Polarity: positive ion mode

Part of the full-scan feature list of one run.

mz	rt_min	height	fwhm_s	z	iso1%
491.436	16.68	9.3e1	9	-	-
473.380	16.68	8.3e1	5	-	-
509.476	16.68	8.1e1	9	-	-
397.343	16.68	7.4e1	20	-	-
419.362	16.68	6.6e1	4	-	-
690.698	16.68	4.0e1	4	-	-
389.289	16.68	3.5e1	14	-	-
635.435	16.68	3.4e1	10	-	-
487.389	16.68	1.1e2	5	-	-
437.385	16.68	1.0e2	6	-	-
459.360	16.68	9.3e1	23	-	-
561.507	16.68	8.2e1	4	-	-
661.497	16.68	7.2e1	3	-	-
645.564	16.68	7.1e1	4	-	-
544.470	16.68	7.0e1	7	-	-
497.475	16.68	6.2e1	10	-	-
707.509	16.68	6.1e1	4	-	-
446.353	16.68	5.6e1	4	-	-
516.443	16.68	5.5e1	7	-	-
291.259	16.68	5.5e1	9	-	-
663.477	16.68	5.4e1	5	-	-
553.561	16.68	4.5e1	3	-	-
470.474	16.68	4.2e1	7	-	-
733.557	16.68	4.1e1	6	-	-
184.990	16.68	3.3e1	6	-	-
534.502	16.69	1.0e2	15	-	-
508.478	16.69	1.0e2	5	-	-
495.457	16.69	9.6e1	7	-	-
415.301	16.69	9.6e1	4	-	-
519.468	16.69	8.6e1	3	-	-
455.403	16.69	8.2e1	4	-	-
467.434	16.69	7.3e1	3	-	-
798.606	16.69	6.0e1	4	-	-
793.586	16.69	5.6e1	3	-	-
660.515	16.69	5.5e1	4	-	-
500.415	16.69	5.5e1	6	-	-
398.369	16.69	4.9e1	7	-	-
369.320	16.69	4.7e1	12	-	-
355.305	16.69	4.3e1	4	-	-
422.363	16.70	1.0e2	3	-	-
261.149	16.70	9.5e1	4	-	-
477.412	16.70	8.7e1	4	-	-
461.387	16.70	8.1e1	17	-	-
714.581	16.70	7.5e1	10	-	-
627.528	16.70	7.4e1	4	-	-
490.431	16.70	7.0e1	11	-	-
462.407	16.70	6.5e1	8	-	-
498.508	16.70	6.4e1	14	-	-
630.598	16.70	6.1e1	3	-	-
280.170	16.70	5.1e1	4	-	-
658.634	16.70	4.9e1	3	-	-
398.362	16.70	4.3e1	7	-	-
465.415	16.71	9.8e1	20	-	-
476.413	16.71	6.2e1	5	-	-
434.373	16.71	4.7e1	8	-	-
749.541	16.71	4.3e1	7	-	-
704.703	16.71	4.0e1	7	-	-
783.595	16.72	1.2e2	2	1	48
636.645	16.72	8.9e1	9	-	-
537.520	16.72	8.6e1	6	-	-
408.358	16.72	7.2e1	4	-	-
832.643	16.72	3.8e1	9	-	-
431.338	16.72	3.5e1	5	-	-
756.615	16.72	3.0e1	6	-	-
604.582	16.73	1.2e2	7	-	-
617.493	16.73	8.2e1	4	-	-
381.329	16.73	7.3e1	12	-	-
512.535	16.73	5.3e1	2	-	-
405.325	16.73	4.1e1	7	-	-
570.604	16.73	3.8e1	6	-	-
358.271	16.73	3.1e1	5	-	-
182.196	16.73	3.0e1	4	-	-
568.482	16.74	1.2e2	14	-	-
657.549	16.74	9.9e1	12	-	-
676.684	16.74	5.2e1	14	-	-
881.644	16.74	3.5e1	4	-	-
523.494	16.74	9.9e1	5	-	-
487.380	16.74	9.9e1	5	-	-
415.306	16.74	9.1e1	21	-	-
659.548	16.74	8.8e1	5	-	-
425.384	16.74	7.4e1	10	-	-
102.076	16.74	4.0e1	6	-	-
623.641	16.74	3.8e1	5	-	-
608.616	16.75	1.1e2	4	-	-
632.615	16.75	1.1e2	14	-	-
568.592	16.75	8.4e1	9	-	-
701.584	16.75	7.5e1	6	-	-
663.487	16.75	7.3e1	11	-	-
403.306	16.75	5.6e1	5	-	-
597.510	16.76	7.2e1	8	-	-
558.481	16.76	7.0e1	4	-	-
448.380	16.76	6.6e1	5	-	-
382.338	16.76	4.6e1	7	-	-
715.586	16.76	4.3e1	7	-	-
215.129	16.76	3.8e1	5	-	-
503.431	16.77	1.0e2	5	-	-
535.480	16.77	9.9e1	2	-	-
521.481	16.77	9.9e1	16	-	-
439.396	16.77	6.9e1	5	-	-
705.535	16.77	6.3e1	2	-	-
512.525	16.77	5.9e1	7	-	-
716.567	16.77	5.2e1	5	-	-
510.419	16.77	4.3e1	5	-	-
706.720	16.77	3.4e1	4	-	-
487.388	16.78	9.2e1	3	-	-
462.399	16.78	7.4e1	18	-	-
511.500	16.78	6.6e1	6	-	-
476.419	16.78	5.7e1	4	-	-
678.699	16.78	5.4e1	8	-	-
102.090	16.78	5.2e1	3	-	-
377.307	16.78	4.9e1	9	-	-
790.606	16.78	4.8e1	13	-	-
745.587	16.78	4.7e1	6	-	-
924.280	16.78	4.6e1	3	-	-
925.287	16.78	4.5e1	4	1	93
622.626	16.79	9.7e1	3	-	-
532.478	16.79	8.8e1	5	-	-
530.455	16.79	7.4e1	6	-	-
561.516	16.79	6.4e1	6	-	-
313.238	16.79	6.0e1	7	-	-
402.300	16.79	4.7e1	7	-	-
747.587	16.79	4.7e1	4	-	-
732.591	16.79	4.6e1	4	-	-
772.609	16.79	4.6e1	15	-	-
934.686	16.79	3.6e1	4	-	-
631.126	16.79	3.5e1	5	-	-
544.478	16.79	6.8e1	5	-	-
615.184	16.79	5.9e1	5	-	-
697.598	16.79	5.5e1	10	-	-
359.244	16.79	4.3e1	5	-	-
556.583	16.79	3.8e1	13	-	-
654.228	16.79	3.6e1	8	-	-
666.577	16.79	3.1e1	5	-	-
571.486	16.80	1.0e2	3	-	-
613.523	16.80	9.9e1	11	-	-
475.402	16.80	8.9e1	5	-	-
575.525	16.80	8.6e1	3	-	-
610.627	16.80	7.1e1	6	-	-
660.651	16.80	7.0e1	8	1	67
488.408	16.80	7.0e1	7	-	-
368.313	16.80	5.4e1	4	-	-
421.358	16.80	5.3e1	5	-	-
149.028	16.81	1.0e2	5	-	-
646.627	16.81	9.7e1	3	1	54
273.171	16.81	9.1e1	25	-	-
582.601	16.81	9.1e1	11	-	-
616.592	16.81	7.3e1	7	-	-
439.405	16.81	6.9e1	4	-	-
655.548	16.81	6.5e1	5	-	-
399.308	16.81	6.2e1	4	-	-
395.341	16.81	4.0e1	8	-	-
535.488	16.82	9.8e1	4	-	-
543.451	16.82	9.7e1	8	-	-
513.425	16.82	9.5e1	9	-	-
559.494	16.82	8.9e1	5	-	-
453.414	16.82	8.9e1	10	-	-
477.426	16.82	7.7e1	5	-	-
367.316	16.82	6.7e1	20	-	-
685.584	16.82	5.9e1	4	-	-
716.553	16.82	5.4e1	2	-	-
553.453	16.82	5.1e1	5	-	-
497.389	16.82	4.3e1	6	-	-
533.474	16.83	1.0e2	4	-	-
437.383	16.83	8.5e1	6	-	-
698.615	16.83	8.3e1	12	-	-
595.514	16.83	8.0e1	5	-	-
411.371	16.83	7.7e1	4	-	-
478.437	16.83	7.5e1	25	-	-
502.424	16.83	6.3e1	10	-	-
553.548	16.83	6.2e1	7	-	-
667.550	16.83	5.7e1	7	-	-
358.271	16.83	3.6e1	3	-	-
730.579	16.83	3.5e1	7	-	-
459.350	16.84	9.3e1	10	-	-
645.526	16.84	7.2e1	5	-	-
728.605	16.84	6.9e1	4	-	-
577.394	16.84	3.8e1	5	-	-
409.364	16.84	3.6e1	5	-	-
493.440	16.85	9.2e1	10	-	-
644.517	16.85	8.2e1	4	-	-
504.458	16.85	5.9e1	3	-	-
733.578	16.85	4.9e1	4	-	-
526.548	16.85	4.6e1	5	-	-
681.566	16.85	3.7e1	3	-	-
444.352	16.85	3.7e1	4	-	-
649.462	16.85	3.4e1	3	-	-
684.221	16.85	3.2e1	5	-	-
534.501	16.85	1.0e2	7	-	-
507.465	16.85	1.0e2	16	-	-
527.445	16.85	9.3e1	4	-	-
425.381	16.85	7.7e1	8	-	-
676.654	16.85	6.2e1	4	-	-
495.363	16.85	6.0e1	3	-	-
747.588	16.85	5.2e1	9	-	-
412.391	16.85	4.6e1	6	-	-
760.590	16.85	4.6e1	3	-	-
359.250	16.85	3.9e1	3	-	-
416.316	16.85	3.2e1	4	-	-
659.532	16.86	8.9e1	5	-	-
467.430	16.86	7.6e1	12	-	-
